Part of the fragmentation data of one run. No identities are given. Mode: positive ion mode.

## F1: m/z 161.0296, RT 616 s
159.0129 (int. 172)
147.0410 (int. 120)
147.0177 (int. 87)
146.9934 (int. 93)
146.9738 (int. 169)
133.0631 (int. 48)
133.0250 (int. 188)
132.9581 (int. 212)
129.0302 (int. 886)
127.0345 (int. 443)
119.9503 (int. 41)
119.0152 (int. 65)
116.9660 (int. 41)
115.0145 (int. 1000)
114.9483 (int. 121)
113.0190 (int. 149)
97.0035 (int. 41)
96.9377 (int. 182)

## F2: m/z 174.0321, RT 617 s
174.0319 (int. 85)
161.0101 (int. 362)
160.9632 (int. 74)
160.0139 (int. 1000)
159.0151 (int. 102)
157.9981 (int. 67)
145.9979 (int. 75)
132.9786 (int. 46)
132.0809 (int. 126)
131.9820 (int. 107)
130.9819 (int. 58)
118.9630 (int. 38)
118.0650 (int. 39)
117.9660 (int. 75)
116.9665 (int. 63)
114.9640 (int. 85)
98.9594 (int. 246)
81.9449 (int. 39)

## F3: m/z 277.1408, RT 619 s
277.1429 (int. 1000)
263.9373 (int. 32)
263.0688 (int. 85)
262.9859 (int. 34)
262.9291 (int. 65)
248.9352 (int. 45)
245.0789 (int. 267)
235.0351 (int. 126)
231.0559 (int. 55)
230.9215 (int. 30)
213.0471 (int. 26)
203.1030 (int. 40)
203.0636 (int. 146)
165.0502 (int. 36)
159.8312 (int. 22)
84.9596 (int. 117)

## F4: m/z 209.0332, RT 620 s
195.0184 (int. 12)
181.0069 (int. 45)
177.0122 (int. 52)
163.9755 (int. 11)
162.9991 (int. 366)
162.9594 (int. 20)
149.0112 (int. 27)
144.9904 (int. 119)
135.0079 (int. 16)
134.9953 (int. 14)
120.9804 (int. 42)
117.0000 (int. 42)
102.9702 (int. 162)
101.9855 (int. 24)
100.9582 (int. 29)
98.9866 (int. 62)
84.9596 (int. 1000)

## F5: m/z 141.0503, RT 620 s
127.0341 (int. 1000)
123.0563 (int. 62)
116.9655 (int. 49)
113.0188 (int. 889)
99.0025 (int. 64)
96.9629 (int. 166)
95.0078 (int. 91)
82.9466 (int. 47)
75.0996 (int. 121)

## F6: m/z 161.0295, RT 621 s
159.0133 (int. 175)
147.0410 (int. 116)
147.0190 (int. 88)
146.9933 (int. 82)
146.9741 (int. 166)
133.0618 (int. 39)
133.0248 (int. 207)
132.9583 (int. 215)
129.0302 (int. 962)
127.0344 (int. 431)
119.0318 (int. 39)
119.0183 (int. 50)
116.9651 (int. 49)
115.0145 (int. 1000)
114.9485 (int. 122)
113.0189 (int. 137)
96.9377 (int. 177)
88.0215 (int. 35)

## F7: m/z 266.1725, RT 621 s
266.1745 (int. 837)
252.0106 (int. 40)
251.9244 (int. 97)
237.9081 (int. 224)
235.1388 (int. 52)
234.2003 (int. 60)
234.1467 (int. 1000)
234.1062 (int. 28)
233.9970 (int. 33)
222.9937 (int. 49)
221.9955 (int. 99)
220.9057 (int. 68)
219.8989 (int. 62)
203.9844 (int. 42)
202.8961 (int. 39)
174.9014 (int. 39)
160.0988 (int. 40)
84.9595 (int. 114)

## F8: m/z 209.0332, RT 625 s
181.0093 (int. 35)
177.0894 (int. 16)
177.0098 (int. 45)
162.9995 (int. 312)
162.9600 (int. 17)
149.0117 (int. 27)
145.9667 (int. 17)
144.9908 (int. 153)
135.0078 (int. 13)
131.0019 (int. 14)
120.9812 (int. 25)
117.0002 (int. 39)
102.9701 (int. 134)
101.9863 (int. 24)
100.9585 (int. 23)
98.9865 (int. 80)
84.9596 (int. 1000)

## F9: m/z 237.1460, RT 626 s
237.1490 (int. 951)
223.9771 (int. 90)
222.9743 (int. 1000)
209.0013 (int. 66)
208.9607 (int. 312)
206.9787 (int. 206)
205.0119 (int. 225)
204.9650 (int. 304)
192.9637 (int. 633)
190.9961 (int. 386)
190.9518 (int. 160)
179.1055 (int. 190)
174.9529 (int. 192)
163.0031 (int. 173)
144.9941 (int. 59)
137.0954 (int. 73)
90.9768 (int. 190)
84.9594 (int. 270)

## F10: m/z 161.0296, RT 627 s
159.0131 (int. 163)
147.0410 (int. 111)
147.0180 (int. 103)
146.9932 (int. 88)
146.9736 (int. 182)
133.0625 (int. 43)
133.0249 (int. 195)
132.9585 (int. 213)
129.0303 (int. 996)
127.0346 (int. 445)
119.0186 (int. 62)
116.9654 (int. 44)
115.0146 (int. 1000)
114.9486 (int. 141)
113.0189 (int. 163)
97.0041 (int. 37)
96.9377 (int. 198)
88.0212 (int. 37)

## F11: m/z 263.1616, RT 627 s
249.1019 (int. 843)
248.9676 (int. 203)
248.9055 (int. 199)
238.9171 (int. 64)
234.9617 (int. 509)
231.0921 (int. 503)
220.9044 (int. 123)
218.9984 (int. 67)
216.9507 (int. 482)
210.9221 (int. 84)
203.0961 (int. 124)
192.9110 (int. 262)
185.0846 (int. 69)
174.8995 (int. 214)
165.0467 (int. 83)
102.9702 (int. 110)
84.9597 (int. 1000)
56.9650 (int. 89)

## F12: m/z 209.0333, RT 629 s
195.0208 (int. 12)
181.0074 (int. 41)
177.0554 (int. 11)
177.0121 (int. 56)
162.9992 (int. 334)
162.9595 (int. 17)
149.0114 (int. 21)
145.9677 (int. 11)
144.9910 (int. 122)
135.0079 (int. 18)
120.9805 (int. 40)
117.0001 (int. 41)
102.9700 (int. 155)
101.9859 (int. 24)
100.9584 (int. 22)
98.9865 (int. 68)
84.9596 (int. 1000)

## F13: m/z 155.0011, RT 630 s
141.0134 (int. 563)
140.9408 (int. 28)
127.0346 (int. 104)
124.9538 (int. 15)
123.0031 (int. 89)
122.9744 (int. 20)
122.9295 (int. 20)
113.0188 (int. 1000)
111.0231 (int. 21)
109.1015 (int. 22)
108.9591 (int. 98)
106.9437 (int. 95)
99.0032 (int. 99)
95.0857 (int. 16)
95.0084 (int. 51)
90.9033 (int. 31)
80.9928 (int. 29)
60.0810 (int. 62)

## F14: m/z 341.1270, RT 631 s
341.1234 (int. 50)
327.1121 (int. 131)
323.1161 (int. 39)
310.1051 (int. 66)
309.1624 (int. 27)
309.0997 (int. 665)
292.0948 (int. 77)
291.0897 (int. 1000)
263.0980 (int. 34)
208.1384 (int. 27)
207.1382 (int. 295)
189.1274 (int. 34)
161.0971 (int. 50)
137.0579 (int. 31)
123.0424 (int. 30)
121.0632 (int. 34)
102.9700 (int. 38)
84.9597 (int. 549)

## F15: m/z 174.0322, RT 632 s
174.0314 (int. 79)
161.0100 (int. 356)
160.9625 (int. 70)
160.0138 (int. 1000)
159.0148 (int. 104)
157.9984 (int. 56)
145.9975 (int. 67)
142.9497 (int. 38)
132.9781 (int. 49)
132.0806 (int. 111)
131.9814 (int. 104)
130.9820 (int. 48)
118.9629 (int. 35)
117.9662 (int. 72)
116.9661 (int. 61)
114.9639 (int. 83)
98.9594 (int. 221)
81.9449 (int. 31)

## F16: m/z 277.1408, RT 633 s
277.1374 (int. 1000)
263.1220 (int. 34)
263.0656 (int. 44)
262.9827 (int. 70)
262.9278 (int. 62)
249.0645 (int. 92)
248.9346 (int. 53)
245.1056 (int. 121)
245.0589 (int. 47)
232.0380 (int. 65)
231.0525 (int. 230)
227.0970 (int. 41)
221.0708 (int. 167)
217.0749 (int. 82)
203.0588 (int. 578)
185.0487 (int. 152)
113.9769 (int. 56)
84.9597 (int. 119)

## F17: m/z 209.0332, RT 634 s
181.0059 (int. 44)
177.0116 (int. 55)
163.9782 (int. 11)
162.9991 (int. 310)
162.9596 (int. 16)
149.0119 (int. 27)
145.9669 (int. 11)
144.9904 (int. 122)
135.0081 (int. 18)
134.9975 (int. 16)
120.9808 (int. 30)
116.9972 (int. 37)
116.9834 (int. 11)
102.9702 (int. 141)
101.9858 (int. 16)
100.9586 (int. 32)
98.9864 (int. 66)
84.9596 (int. 1000)

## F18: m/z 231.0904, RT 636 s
221.0692 (int. 327)
217.0772 (int. 93)
217.0345 (int. 564)
204.0627 (int. 43)
203.0597 (int. 1000)
203.0167 (int. 274)
202.9658 (int. 61)
199.0199 (int. 195)
198.9858 (int. 227)
187.0218 (int. 136)
185.0500 (int. 199)
185.0076 (int. 119)
184.9725 (int. 68)
183.9127 (int. 50)
173.0061 (int. 98)
154.9945 (int. 43)
84.9596 (int. 162)
56.9652 (int. 70)

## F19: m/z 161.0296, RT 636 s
159.0132 (int. 170)
147.0409 (int. 104)
147.0181 (int. 108)
146.9930 (int. 67)
146.9707 (int. 169)
133.0621 (int. 47)
133.0249 (int. 203)
132.9583 (int. 213)
129.0303 (int. 957)
127.0345 (int. 409)
119.0183 (int. 55)
116.9654 (int. 46)
115.0146 (int. 1000)
114.9486 (int. 127)
113.0191 (int. 146)
97.0044 (int. 34)
96.9376 (int. 202)
88.0213 (int. 38)

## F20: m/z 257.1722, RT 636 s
257.1728 (int. 476)
243.9325 (int. 86)
243.1040 (int. 144)
242.9843 (int. 47)
242.9285 (int. 1000)
234.9238 (int. 123)
232.9456 (int. 50)
228.9571 (int. 106)
225.1465 (int. 637)
224.9199 (int. 86)
216.9132 (int. 171)
214.9330 (int. 139)
210.9498 (int. 355)
204.9497 (int. 97)
200.9186 (int. 140)
193.1186 (int. 191)
182.9079 (int. 65)
84.9596 (int. 424)

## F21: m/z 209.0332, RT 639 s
181.0062 (int. 37)
177.0097 (int. 50)
163.9791 (int. 12)
162.9996 (int. 325)
162.9598 (int. 19)
149.0114 (int. 21)
144.9905 (int. 133)
144.9471 (int. 12)
135.0084 (int. 17)
134.9956 (int. 13)
131.0024 (int. 14)
120.9805 (int. 31)
117.0005 (int. 33)
102.9700 (int. 131)
101.9859 (int. 22)
100.9584 (int. 32)
98.9866 (int. 81)
84.9596 (int. 1000)

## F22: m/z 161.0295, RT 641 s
159.0131 (int. 147)
147.0410 (int. 104)
147.0180 (int. 98)
146.9931 (int. 58)
146.9710 (int. 150)
133.0249 (int. 214)
132.9582 (int. 199)
129.0302 (int. 921)
127.0345 (int. 454)
119.0326 (int. 36)
119.0185 (int. 71)
116.9646 (int. 39)
115.0145 (int. 1000)
114.9483 (int. 113)
113.0188 (int. 152)
103.9392 (int. 36)
97.0039 (int. 46)
96.9376 (int. 197)

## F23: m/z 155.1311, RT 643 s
141.0132 (int. 557)
140.9408 (int. 27)
127.0343 (int. 97)
124.9536 (int. 16)
123.0028 (int. 94)
122.9736 (int. 19)
113.0187 (int. 1000)
111.0228 (int. 26)
108.9894 (int. 16)
108.9591 (int. 99)
106.9435 (int. 88)
99.0031 (int. 104)
95.0856 (int. 36)
95.0083 (int. 59)
90.9033 (int. 29)
81.0698 (int. 28)
80.9924 (int. 31)
60.0810 (int. 74)

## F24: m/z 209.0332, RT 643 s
181.0085 (int. 42)
177.0102 (int. 50)
162.9991 (int. 320)
162.9593 (int. 18)
149.0117 (int. 22)
145.9671 (int. 11)
144.9905 (int. 118)
135.0082 (int. 15)
134.9982 (int. 15)
120.9805 (int. 35)
117.0003 (int. 32)
116.9833 (int. 11)
102.9701 (int. 144)
101.9861 (int. 18)
100.9583 (int. 27)
98.9865 (int. 58)
84.9596 (int. 1000)

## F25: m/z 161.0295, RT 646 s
159.0128 (int. 141)
147.0407 (int. 114)
147.0174 (int. 84)
146.9933 (int. 62)
146.9708 (int. 165)
133.0626 (int. 44)
133.0247 (int. 187)
132.9583 (int. 206)
129.0301 (int. 921)
127.0343 (int. 422)
119.9502 (int. 34)
119.0186 (int. 58)
116.9659 (int. 31)
115.0144 (int. 1000)
114.9482 (int. 126)
113.0185 (int. 138)
103.9390 (int. 32)
96.9375 (int. 183)

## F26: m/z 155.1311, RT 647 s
141.0134 (int. 541)
140.9414 (int. 29)
127.0345 (int. 105)
124.9541 (int. 16)
123.0028 (int. 85)
122.9746 (int. 18)
122.9297 (int. 21)
113.0188 (int. 1000)
111.0230 (int. 22)
108.9899 (int. 16)
108.9591 (int. 100)
106.9434 (int. 94)
99.0033 (int. 108)
95.0855 (int. 19)
95.0082 (int. 60)
90.9032 (int. 34)
80.9929 (int. 27)
60.0809 (int. 70)

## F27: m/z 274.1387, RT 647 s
274.1381 (int. 1000)
259.8992 (int. 41)
245.9832 (int. 46)
242.9292 (int. 101)
241.9487 (int. 24)
227.9803 (int. 54)
227.9382 (int. 93)
219.9339 (int. 23)
216.9086 (int. 26)
201.9234 (int. 102)
200.9508 (int. 34)
183.9110 (int. 168)
182.9409 (int. 91)
84.9593 (int. 68)

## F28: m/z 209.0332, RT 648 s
181.0071 (int. 37)
177.0094 (int. 55)
162.9989 (int. 315)
162.9594 (int. 19)
149.0124 (int. 23)
144.9903 (int. 145)
135.1167 (int. 11)
134.9967 (int. 13)
131.0009 (int. 10)
120.9809 (int. 29)
117.0000 (int. 38)
102.9701 (int. 149)
101.9862 (int. 20)
100.9581 (int. 33)
98.9865 (int. 65)
84.9596 (int. 1000)

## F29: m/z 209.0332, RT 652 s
181.0077 (int. 28)
177.0103 (int. 35)
162.9965 (int. 207)
162.9588 (int. 19)
149.0975 (int. 11)
149.0122 (int. 19)
145.9667 (int. 11)
144.9892 (int. 107)
144.9492 (int. 15)
135.0808 (int. 59)
120.9815 (int. 20)
116.9993 (int. 15)
102.9702 (int. 107)
101.9871 (int. 17)
100.9584 (int. 33)
98.9864 (int. 59)
93.0696 (int. 11)
84.9597 (int. 1000)

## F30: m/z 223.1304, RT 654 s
223.1326 (int. 1000)
195.9773 (int. 119)
191.1027 (int. 167)
191.0242 (int. 141)
178.0003 (int. 208)
177.9637 (int. 439)
163.9766 (int. 372)
163.0277 (int. 151)
162.9941 (int. 118)
149.9612 (int. 162)
149.0594 (int. 277)
149.0226 (int. 95)
145.9667 (int. 390)
127.9562 (int. 133)
105.9346 (int. 131)
104.9504 (int. 100)
90.9476 (int. 102)
84.9591 (int. 282)

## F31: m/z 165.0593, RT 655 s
152.9693 (int. 23)
138.0302 (int. 26)
134.9962 (int. 80)
125.0387 (int. 18)
122.9570 (int. 17)
121.0163 (int. 47)
120.9806 (int. 54)
120.0199 (int. 104)
119.0189 (int. 18)
116.9857 (int. 68)
106.9636 (int. 98)
105.9649 (int. 25)
104.9633 (int. 26)
104.9480 (int. 90)
102.9701 (int. 162)
102.0092 (int. 16)
91.9386 (int. 20)
84.9596 (int. 1000)

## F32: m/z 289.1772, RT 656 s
289.1800 (int. 1000)
261.1021 (int. 15)
260.9384 (int. 80)
257.1116 (int. 41)
257.0548 (int. 31)
256.9464 (int. 26)
243.9343 (int. 31)
243.0901 (int. 27)
242.9828 (int. 14)
242.9288 (int. 290)
234.9254 (int. 16)
224.9219 (int. 38)
220.9344 (int. 74)
216.9165 (int. 28)
200.9205 (int. 21)
182.9113 (int. 17)
90.9767 (int. 178)
84.9598 (int. 80)

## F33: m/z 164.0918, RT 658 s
150.9688 (int. 251)
149.9731 (int. 109)
135.9568 (int. 121)
132.9582 (int. 282)
131.9615 (int. 133)
122.9739 (int. 201)
119.0189 (int. 594)
118.9429 (int. 153)
117.9459 (int. 436)
105.9348 (int. 183)
104.9634 (int. 1000)
101.0083 (int. 185)
99.9351 (int. 383)
90.9477 (int. 242)
88.9684 (int. 301)
74.9528 (int. 168)
72.9371 (int. 234)
56.9425 (int. 104)

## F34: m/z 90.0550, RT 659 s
90.0550 (int. 243)
72.0807 (int. 1000)

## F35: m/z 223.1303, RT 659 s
223.1320 (int. 1000)
195.9769 (int. 174)
191.9807 (int. 176)
191.1042 (int. 246)
191.0259 (int. 237)
181.9901 (int. 139)
177.9943 (int. 242)
177.9636 (int. 718)
163.9771 (int. 583)
163.0271 (int. 213)
162.9933 (int. 166)
149.9611 (int. 196)
149.0229 (int. 418)
145.9663 (int. 542)
127.9562 (int. 180)
105.9342 (int. 160)
90.9477 (int. 195)
84.9596 (int. 400)

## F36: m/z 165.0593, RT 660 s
152.9692 (int. 26)
138.0305 (int. 27)
134.9963 (int. 79)
125.0388 (int. 19)
122.9569 (int. 18)
121.0164 (int. 50)
120.9807 (int. 54)
120.0200 (int. 110)
119.0189 (int. 19)
116.9857 (int. 70)
106.9636 (int. 104)
105.9648 (int. 29)
104.9634 (int. 26)
104.9481 (int. 103)
102.9701 (int. 160)
102.0093 (int. 17)
91.9388 (int. 22)
84.9596 (int. 1000)

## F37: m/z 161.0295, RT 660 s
159.0130 (int. 130)
147.0415 (int. 115)
147.0175 (int. 99)
146.9935 (int. 58)
146.9713 (int. 168)
133.0654 (int. 34)
133.0248 (int. 191)
132.9581 (int. 213)
129.0302 (int. 995)
127.0344 (int. 427)
119.0190 (int. 64)
116.9661 (int. 35)
115.0144 (int. 1000)
114.9482 (int. 146)
113.0187 (int. 162)
97.0048 (int. 33)
96.9375 (int. 204)
88.0216 (int. 35)

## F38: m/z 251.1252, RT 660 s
237.9906 (int. 46)
236.9908 (int. 787)
220.9951 (int. 98)
219.0575 (int. 185)
218.9806 (int. 363)
207.9808 (int. 80)
206.9795 (int. 1000)
205.0114 (int. 321)
204.9691 (int. 56)
202.9851 (int. 52)
192.9630 (int. 140)
191.0597 (int. 45)
188.9694 (int. 384)
186.9976 (int. 53)
174.9930 (int. 48)
174.9558 (int. 78)
98.9841 (int. 426)
84.9590 (int. 74)

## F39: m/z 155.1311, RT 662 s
141.0133 (int. 550)
140.9408 (int. 34)
127.0344 (int. 114)
124.9545 (int. 19)
123.0031 (int. 84)
122.9749 (int. 24)
113.0188 (int. 1000)
111.0230 (int. 23)
108.9899 (int. 15)
108.9590 (int. 106)
106.9434 (int. 109)
99.0031 (int. 104)
97.0078 (int. 13)
95.0858 (int. 13)
95.0082 (int. 51)
90.9030 (int. 32)
80.9926 (int. 23)
60.0810 (int. 82)

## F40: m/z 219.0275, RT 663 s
219.0286 (int. 122)
206.0121 (int. 21)
205.0551 (int. 37)
205.0114 (int. 1000)
204.9655 (int. 22)
203.1435 (int. 45)
200.9285 (int. 33)
191.0627 (int. 40)
190.9931 (int. 155)
189.0160 (int. 23)
187.0007 (int. 133)
176.9815 (int. 24)
175.0012 (int. 157)
173.0148 (int. 26)
172.9848 (int. 32)
156.9912 (int. 38)
141.0016 (int. 73)
84.9601 (int. 80)

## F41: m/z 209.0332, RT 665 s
181.0059 (int. 37)
177.0096 (int. 57)
162.9985 (int. 289)
162.9594 (int. 19)
149.0135 (int. 20)
145.9662 (int. 12)
144.9904 (int. 108)
144.9473 (int. 11)
135.0810 (int. 13)
134.9971 (int. 16)
120.9808 (int. 38)
116.9975 (int. 27)
116.9835 (int. 14)
102.9702 (int. 144)
101.9865 (int. 19)
100.9580 (int. 37)
98.9866 (int. 55)
84.9596 (int. 1000)

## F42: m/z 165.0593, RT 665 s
152.9694 (int. 25)
138.0305 (int. 28)
134.9964 (int. 83)
125.0390 (int. 20)
122.9584 (int. 17)
121.0164 (int. 56)
120.9807 (int. 58)
120.0200 (int. 114)
119.0185 (int. 19)
116.9856 (int. 70)
106.9637 (int. 104)
105.9646 (int. 29)
104.9635 (int. 28)
104.9482 (int. 101)
102.9701 (int. 161)
102.0091 (int. 19)
91.9387 (int. 22)
84.9596 (int. 1000)

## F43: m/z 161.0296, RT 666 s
159.0133 (int. 119)
147.0417 (int. 110)
147.0176 (int. 92)
146.9935 (int. 46)
146.9713 (int. 155)
133.0655 (int. 36)
133.0249 (int. 198)
132.9585 (int. 188)
129.0303 (int. 965)
127.0345 (int. 427)
119.0191 (int. 62)
116.9667 (int. 35)
115.0146 (int. 1000)
114.9485 (int. 115)
113.0189 (int. 145)
103.9399 (int. 33)
96.9376 (int. 190)
88.0216 (int. 35)

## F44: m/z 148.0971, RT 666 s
148.0940 (int. 16)
134.9961 (int. 20)
121.0275 (int. 34)
120.9808 (int. 41)
116.9856 (int. 24)
111.0236 (int. 12)
102.9702 (int. 155)
88.0756 (int. 38)
84.9596 (int. 1000)

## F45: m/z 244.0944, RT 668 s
244.0911 (int. 1000)
231.0488 (int. 151)
226.2196 (int. 68)
217.0333 (int. 90)
215.9586 (int. 87)
213.0422 (int. 60)
212.9998 (int. 79)
212.9468 (int. 62)
211.9616 (int. 63)
199.9263 (int. 90)
199.0229 (int. 54)
198.9845 (int. 168)
185.9096 (int. 78)
181.9166 (int. 185)
175.1115 (int. 210)
157.0967 (int. 79)
105.0336 (int. 75)
84.9594 (int. 114)

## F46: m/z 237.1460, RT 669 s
237.1483 (int. 1000)
222.9747 (int. 188)
218.9819 (int. 21)
208.9620 (int. 80)
206.9803 (int. 28)
205.0777 (int. 24)
205.0125 (int. 68)
204.9655 (int. 60)
192.9646 (int. 120)
190.9974 (int. 84)
190.9518 (int. 34)
179.1063 (int. 23)
177.0093 (int. 20)
174.9556 (int. 31)
163.0029 (int. 38)
144.9926 (int. 22)
90.9769 (int. 45)
84.9594 (int. 59)

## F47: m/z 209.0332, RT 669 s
181.0048 (int. 36)
177.0095 (int. 62)
162.9987 (int. 331)
162.9591 (int. 19)
153.0915 (int. 25)
149.0119 (int. 26)
144.9903 (int. 130)
135.0079 (int. 18)
134.9975 (int. 14)
120.9808 (int. 36)
119.9967 (int. 14)
116.9975 (int. 32)
102.9701 (int. 148)
101.9867 (int. 20)
100.9583 (int. 31)
98.9865 (int. 66)
84.9597 (int. 1000)
57.0703 (int. 16)

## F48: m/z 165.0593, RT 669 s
152.9694 (int. 23)
138.0307 (int. 25)
134.9964 (int. 73)
125.0389 (int. 19)
122.9583 (int. 17)
121.0164 (int. 51)
120.9807 (int. 51)
120.0200 (int. 109)
119.0189 (int. 19)
116.9858 (int. 68)
106.9638 (int. 100)
105.9648 (int. 28)
104.9635 (int. 25)
104.9481 (int. 100)
102.9702 (int. 150)
102.0094 (int. 18)
91.9391 (int. 24)
84.9597 (int. 1000)

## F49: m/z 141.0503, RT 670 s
127.0345 (int. 1000)
125.0393 (int. 42)
123.0563 (int. 49)
113.0190 (int. 814)
99.0024 (int. 51)
96.9620 (int. 111)
95.0082 (int. 76)
92.9202 (int. 29)
82.9470 (int. 57)
75.0993 (int. 88)

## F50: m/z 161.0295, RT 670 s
159.0132 (int. 106)
147.0410 (int. 91)
147.0177 (int. 97)
146.9715 (int. 167)
133.0617 (int. 38)
133.0249 (int. 210)
132.9583 (int. 200)
129.0302 (int. 978)
127.0344 (int. 446)
119.9511 (int. 36)
119.0155 (int. 70)
116.9658 (int. 29)
115.0145 (int. 1000)
114.9483 (int. 124)
113.0187 (int. 138)
105.0031 (int. 27)
97.0039 (int. 38)
96.9375 (int. 178)

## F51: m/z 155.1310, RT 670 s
141.0133 (int. 535)
140.9418 (int. 24)
127.0345 (int. 112)
124.9544 (int. 17)
123.0031 (int. 91)
122.9748 (int. 27)
122.9297 (int. 16)
120.9591 (int. 13)
113.0188 (int. 1000)
111.0232 (int. 26)
108.9904 (int. 13)
108.9590 (int. 107)
106.9435 (int. 107)
99.0031 (int. 102)
95.0082 (int. 55)
90.9033 (int. 31)
80.9925 (int. 30)
60.0809 (int. 90)

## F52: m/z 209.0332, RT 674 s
181.0075 (int. 39)
177.0083 (int. 50)
173.1331 (int. 11)
162.9985 (int. 301)
162.9595 (int. 20)
149.0118 (int. 26)
144.9903 (int. 118)
134.9973 (int. 14)
131.0019 (int. 15)
120.9799 (int. 31)
117.0005 (int. 32)
116.9832 (int. 14)
102.9702 (int. 145)
101.9861 (int. 19)
100.9583 (int. 27)
98.9865 (int. 71)
84.9596 (int. 1000)

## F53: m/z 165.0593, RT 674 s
152.9689 (int. 27)
138.0306 (int. 25)
134.9963 (int. 80)
125.0390 (int. 19)
122.9579 (int. 21)
121.0163 (int. 59)
120.9807 (int. 56)
120.0199 (int. 115)
119.0187 (int. 20)
116.9857 (int. 69)
106.9636 (int. 105)
105.9649 (int. 28)
104.9632 (int. 27)
104.9477 (int. 103)
102.9701 (int. 160)
102.0093 (int. 18)
91.9388 (int. 23)
84.9596 (int. 1000)

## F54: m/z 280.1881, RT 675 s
280.1896 (int. 759)
265.9392 (int. 53)
251.9375 (int. 41)
249.1626 (int. 60)
248.9664 (int. 55)
248.9004 (int. 43)
248.1618 (int. 1000)
248.1025 (int. 39)
235.8932 (int. 39)
234.9261 (int. 65)
233.9299 (int. 38)
232.9324 (int. 34)
220.9049 (int. 84)
202.8965 (int. 43)
174.9005 (int. 47)
90.9772 (int. 36)
84.9600 (int. 77)
82.9451 (int. 36)

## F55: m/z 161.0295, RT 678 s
159.0130 (int. 105)
147.0410 (int. 122)
147.0175 (int. 82)
146.9931 (int. 31)
146.9716 (int. 147)
133.0614 (int. 30)
133.0249 (int. 191)
132.9582 (int. 183)
129.0302 (int. 955)
127.0345 (int. 425)
119.9511 (int. 29)
119.0325 (int. 29)
119.0185 (int. 53)
115.0145 (int. 1000)
114.9486 (int. 108)
113.0187 (int. 136)
97.0039 (int. 34)
96.9375 (int. 175)

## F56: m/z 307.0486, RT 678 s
307.0509 (int. 1000)
283.0519 (int. 90)
275.1162 (int. 52)
269.0330 (int. 793)
251.0231 (int. 489)
250.9391 (int. 131)
243.0532 (int. 178)
233.0120 (int. 55)
232.9281 (int. 276)
225.0434 (int. 912)
214.9204 (int. 76)
207.0297 (int. 353)
197.0126 (int. 71)
165.0476 (int. 153)
158.9282 (int. 53)
103.0061 (int. 115)
84.9965 (int. 48)
84.9597 (int. 349)

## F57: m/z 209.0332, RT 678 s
181.0069 (int. 39)
177.0555 (int. 39)
177.0128 (int. 55)
163.9787 (int. 14)
163.0394 (int. 345)
162.9995 (int. 327)
162.9594 (int. 17)
149.0240 (int. 182)
144.9908 (int. 120)
135.0090 (int. 16)
134.9968 (int. 17)
120.9810 (int. 44)
116.9998 (int. 39)
102.9701 (int. 156)
101.9864 (int. 17)
100.9582 (int. 31)
98.9867 (int. 64)
84.9596 (int. 1000)

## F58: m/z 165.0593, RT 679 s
152.9695 (int. 28)
138.0304 (int. 29)
134.9964 (int. 78)
125.0392 (int. 21)
122.9582 (int. 19)
121.0164 (int. 56)
120.9807 (int. 56)
120.0200 (int. 123)
119.0192 (int. 19)
116.9858 (int. 65)
106.9637 (int. 111)
105.9647 (int. 28)
104.9636 (int. 26)
104.9481 (int. 112)
102.9702 (int. 152)
102.0094 (int. 20)
91.9390 (int. 26)
84.9597 (int. 1000)

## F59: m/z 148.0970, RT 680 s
148.0940 (int. 15)
134.9959 (int. 18)
121.0276 (int. 48)
120.9810 (int. 39)
116.9856 (int. 23)
111.0233 (int. 14)
102.9702 (int. 160)
88.0757 (int. 36)
84.9597 (int. 1000)

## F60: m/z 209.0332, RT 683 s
195.0222 (int. 12)
181.0072 (int. 43)
177.0110 (int. 60)
162.9992 (int. 334)
162.9597 (int. 21)
153.0913 (int. 15)
149.0143 (int. 23)
144.9905 (int. 118)
144.9478 (int. 15)
134.9973 (int. 15)
120.9807 (int. 37)
117.0004 (int. 43)
116.9832 (int. 14)
102.9702 (int. 162)
101.9862 (int. 21)
100.9581 (int. 27)
98.9865 (int. 62)
84.9597 (int. 1000)

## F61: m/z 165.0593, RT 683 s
152.9693 (int. 25)
138.0306 (int. 27)
134.9964 (int. 78)
125.0392 (int. 20)
121.0164 (int. 57)
120.9808 (int. 50)
120.0200 (int. 120)
119.0190 (int. 19)
116.9858 (int. 68)
106.9637 (int. 109)
105.9648 (int. 28)
104.9634 (int. 26)
104.9479 (int. 107)
102.9702 (int. 148)
102.0093 (int. 21)
91.9390 (int. 25)
84.9596 (int. 1000)
70.9802 (int. 19)

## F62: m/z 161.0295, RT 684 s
159.0129 (int. 95)
147.0406 (int. 114)
147.0167 (int. 93)
146.9715 (int. 159)
133.0246 (int. 196)
132.9581 (int. 182)
129.0301 (int. 947)
127.0343 (int. 436)
119.0849 (int. 28)
119.0155 (int. 63)
116.9643 (int. 32)
115.0144 (int. 1000)
114.9484 (int. 104)
113.0186 (int. 142)
103.9392 (int. 30)
97.0034 (int. 40)
96.9375 (int. 177)
88.0214 (int. 36)

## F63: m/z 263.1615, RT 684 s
263.1654 (int. 1000)
248.9695 (int. 86)
248.9014 (int. 102)
238.9154 (int. 34)
235.9636 (int. 42)
234.9616 (int. 281)
231.1364 (int. 43)
231.0894 (int. 50)
220.9055 (int. 45)
219.0006 (int. 43)
217.9538 (int. 41)
216.9506 (int. 265)
210.9203 (int. 42)
192.9102 (int. 117)
177.0550 (int. 40)
174.9002 (int. 84)
168.0522 (int. 40)
84.9596 (int. 264)

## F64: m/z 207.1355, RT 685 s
207.1358 (int. 1000)
193.9716 (int. 70)
193.0063 (int. 84)
192.9688 (int. 362)
190.0293 (int. 81)
178.9948 (int. 80)
178.9574 (int. 432)
177.9545 (int. 76)
165.0068 (int. 206)
164.9769 (int. 207)
161.0101 (int. 119)
160.9606 (int. 674)
146.9947 (int. 94)
146.9670 (int. 230)
142.9491 (int. 350)
128.9568 (int. 86)
98.9593 (int. 643)
84.9597 (int. 524)

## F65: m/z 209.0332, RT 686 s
181.0075 (int. 42)
177.0122 (int. 54)
162.9984 (int. 306)
162.9594 (int. 24)
149.0112 (int. 24)
144.9905 (int. 120)
135.0083 (int. 15)
134.9968 (int. 13)
131.0021 (int. 12)
120.9810 (int. 39)
119.9973 (int. 10)
116.9974 (int. 33)
116.9834 (int. 12)
102.9702 (int. 157)
101.9863 (int. 16)
100.9582 (int. 34)
98.9865 (int. 62)
84.9596 (int. 1000)

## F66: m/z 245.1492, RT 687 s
245.1499 (int. 1000)
231.9691 (int. 125)
231.0513 (int. 60)
219.9336 (int. 49)
217.9535 (int. 251)
217.0322 (int. 33)
213.9590 (int. 118)
213.0399 (int. 23)
203.9387 (int. 86)
201.9221 (int. 193)
199.9434 (int. 123)
198.9856 (int. 63)
185.9268 (int. 50)
183.9119 (int. 349)
168.9255 (int. 25)
167.9177 (int. 22)
157.0974 (int. 95)
84.9598 (int. 37)

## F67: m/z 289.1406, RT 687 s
289.1364 (int. 635)
275.1211 (int. 41)
260.9395 (int. 121)
258.1192 (int. 34)
257.1772 (int. 31)
257.1138 (int. 1000)
256.9469 (int. 56)
243.9299 (int. 48)
243.0892 (int. 58)
242.9285 (int. 469)
234.9228 (int. 28)
224.9210 (int. 57)
220.9342 (int. 267)
216.9137 (int. 43)
214.9346 (int. 44)
200.9186 (int. 49)
90.9765 (int. 541)
84.9594 (int. 138)

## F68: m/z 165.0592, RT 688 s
152.9692 (int. 30)
138.0304 (int. 31)
134.9964 (int. 76)
125.0386 (int. 21)
122.9580 (int. 23)
121.0164 (int. 60)
120.9807 (int. 54)
120.0200 (int. 132)
119.0189 (int. 23)
116.9857 (int. 71)
106.9636 (int. 118)
106.0041 (int. 20)
105.9651 (int. 29)
104.9633 (int. 29)
104.9478 (int. 113)
102.9701 (int. 163)
91.9390 (int. 29)
84.9596 (int. 1000)

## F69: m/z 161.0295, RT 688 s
159.0132 (int. 102)
147.0411 (int. 117)
147.0171 (int. 107)
146.9721 (int. 175)
133.0248 (int. 203)
132.9583 (int. 194)
129.0302 (int. 978)
127.0345 (int. 439)
119.0326 (int. 28)
119.0187 (int. 63)
116.9656 (int. 28)
115.0145 (int. 1000)
114.9485 (int. 120)
113.0187 (int. 139)
103.9389 (int. 34)
97.0039 (int. 41)
96.9376 (int. 179)
88.0214 (int. 28)

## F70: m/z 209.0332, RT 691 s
181.0063 (int. 48)
177.0095 (int. 62)
162.9991 (int. 322)
162.9596 (int. 27)
149.0109 (int. 20)
144.9903 (int. 100)
144.9469 (int. 11)
135.0083 (int. 15)
134.9967 (int. 14)
120.9806 (int. 35)
119.9976 (int. 10)
116.9972 (int. 36)
116.9834 (int. 15)
102.9701 (int. 155)
101.9863 (int. 18)
100.9579 (int. 33)
98.9865 (int. 58)
84.9596 (int. 1000)

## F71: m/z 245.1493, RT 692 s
245.1494 (int. 1000)
231.9692 (int. 117)
231.0506 (int. 53)
219.9324 (int. 58)
217.9535 (int. 220)
217.0326 (int. 30)
213.9590 (int. 110)
213.0012 (int. 20)
203.9388 (int. 77)
201.9218 (int. 171)
199.9427 (int. 105)
199.0648 (int. 31)
198.9895 (int. 52)
185.9281 (int. 47)
183.9118 (int. 344)
168.9250 (int. 23)
157.0968 (int. 101)
84.9595 (int. 34)

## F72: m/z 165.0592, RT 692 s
152.9700 (int. 29)
138.0303 (int. 27)
134.9963 (int. 68)
125.0392 (int. 20)
122.9586 (int. 21)
121.0163 (int. 62)
120.9806 (int. 42)
120.0199 (int. 126)
119.0187 (int. 23)
116.9855 (int. 67)
106.9636 (int. 117)
105.9647 (int. 31)
104.9635 (int. 29)
104.9481 (int. 115)
102.9701 (int. 146)
102.0092 (int. 22)
91.9391 (int. 28)
84.9595 (int. 1000)

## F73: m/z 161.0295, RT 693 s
159.0132 (int. 90)
147.0406 (int. 117)
147.0172 (int. 90)
146.9718 (int. 160)
133.0249 (int. 194)
132.9582 (int. 183)
129.0301 (int. 977)
128.9653 (int. 37)
127.0345 (int. 447)
119.0187 (int. 62)
116.9655 (int. 35)
115.0145 (int. 1000)
114.9483 (int. 128)
113.0188 (int. 150)
103.9393 (int. 26)
102.9485 (int. 32)
97.0037 (int. 34)
96.9375 (int. 174)

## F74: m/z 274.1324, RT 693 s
261.1078 (int. 86)
260.8977 (int. 33)
260.1796 (int. 45)
260.1168 (int. 1000)
245.9900 (int. 45)
242.9288 (int. 83)
242.1061 (int. 237)
233.1055 (int. 75)
227.9754 (int. 68)
227.9368 (int. 83)
211.9437 (int. 44)
201.9223 (int. 97)
200.9507 (int. 49)
183.9127 (int. 126)
182.9405 (int. 90)
139.1356 (int. 37)
102.9699 (int. 48)
84.9597 (int. 577)

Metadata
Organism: Mus musculus
Acquired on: Q Exactive HF
This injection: material: pancreatic islets
Data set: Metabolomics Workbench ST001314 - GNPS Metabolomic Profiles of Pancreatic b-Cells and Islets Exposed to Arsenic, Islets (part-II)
